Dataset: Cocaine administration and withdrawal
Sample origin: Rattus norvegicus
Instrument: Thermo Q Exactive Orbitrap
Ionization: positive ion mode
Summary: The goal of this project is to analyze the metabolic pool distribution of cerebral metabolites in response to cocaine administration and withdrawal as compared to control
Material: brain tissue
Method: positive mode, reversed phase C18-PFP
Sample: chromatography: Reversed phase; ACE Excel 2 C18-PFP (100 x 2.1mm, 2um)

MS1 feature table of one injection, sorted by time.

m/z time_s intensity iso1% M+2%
507.6 357 4.7e4 - -
847.1 357 4.7e4 - -
408.6 357 4.7e4 - -
905.8 357 4.3e4 - -
852.5 357 4.1e4 - -
525.8 357 3.8e4 - -
970.9 357 3.7e4 - -
844.4 357 3.2e4 - -
615.1 357 3.2e4 - -
998.9 357 3.0e4 - -
453.4 358 1.3e5 - -
900.9 358 1.3e5 48 -
687.3 358 9.2e4 - -
799.7 358 6.7e4 - -
459.3 358 6.5e4 - -
184.4 358 6.5e4 - -
801.0 358 6.4e4 - -
883.3 358 6.3e4 42 -
467.4 358 5.0e4 50 -
510.3 358 4.6e4 - -
873.3 358 4.4e4 - -
904.6 358 4.0e4 - -
889.0 358 3.8e4 - -
703.5 358 3.7e4 - -
721.4 358 3.6e4 - -
422.0 358 3.6e4 - -
909.7 358 3.5e4 - -
832.9 358 3.4e4 - -
920.5 358 3.3e4 - -
870.8 358 3.3e4 59 -
983.8 358 3.2e4 - -
865.6 358 3.1e4 - -
426.1 358 1.3e5 - -
688.1 358 8.2e4 70 -
686.5 358 8.2e4 - -
826.1 358 7.5e4 - -
612.4 358 7.3e4 - -
681.2 358 7.0e4 - -
885.8 358 5.0e4 - -
816.7 358 5.0e4 - -
894.4 358 4.8e4 51 -
863.9 358 4.6e4 - -
689.9 358 4.5e4 - -
920.1 358 4.2e4 - -
821.5 358 3.6e4 - -
855.9 358 3.3e4 - -
879.2 358 3.2e4 - -
428.2 358 1.4e5 27 -
427.2 358 1.2e5 - -
204.4 358 1.2e5 - -
506.3 358 9.4e4 - -
691.6 358 8.0e4 43 -
508.3 358 7.2e4 41 -
264.4 358 7.0e4 - -
690.4 358 6.9e4 - -
694.0 358 6.3e4 63 -
682.0 358 5.5e4 - -
825.6 358 5.1e4 - -
893.1 358 4.6e4 - -
438.5 358 4.6e4 - -
533.6 358 3.9e4 - -
933.2 358 3.4e4 - -
507.3 359 1.3e5 - -
505.2 359 1.3e5 - -
692.4 359 6.8e4 46 -
522.3 359 5.1e4 - -
526.3 359 4.6e4 - -
484.0 359 4.2e4 - -
536.7 359 3.7e4 - -
538.2 359 3.7e4 - -
511.3 359 3.4e4 - -
930.4 359 3.1e4 - -
207.9 359 1.0e5 - -
536.0 359 4.7e4 - -
96.3 359 3.8e4 - -
288.3 359 3.5e4 - -
552.5 359 3.4e4 - -
482.3 359 3.1e4 - -
204.0 360 1.1e5 - -
206.1 360 9.8e4 - -
328.1 360 8.1e4 - -
313.0 360 5.9e4 - -
334.8 360 5.4e4 - -
203.1 360 4.8e4 - -
356.4 360 3.8e4 - -
314.8 360 3.7e4 - -
329.9 360 1.4e5 - -
176.1 360 1.2e5 - -
313.9 360 4.8e4 - -
358.6 360 4.3e4 - -
272.9 360 4.3e4 - -
354.6 360 4.0e4 - -
271.0 360 3.7e4 - -
254.3 360 3.7e4 - -
613.3 360 3.5e4 - -
548.1 360 3.1e4 - -
902.8 360 3.0e4 - -
256.9 360 1.4e5 20 29
174.3 360 8.0e4 - -
254.9 360 5.3e4 - -
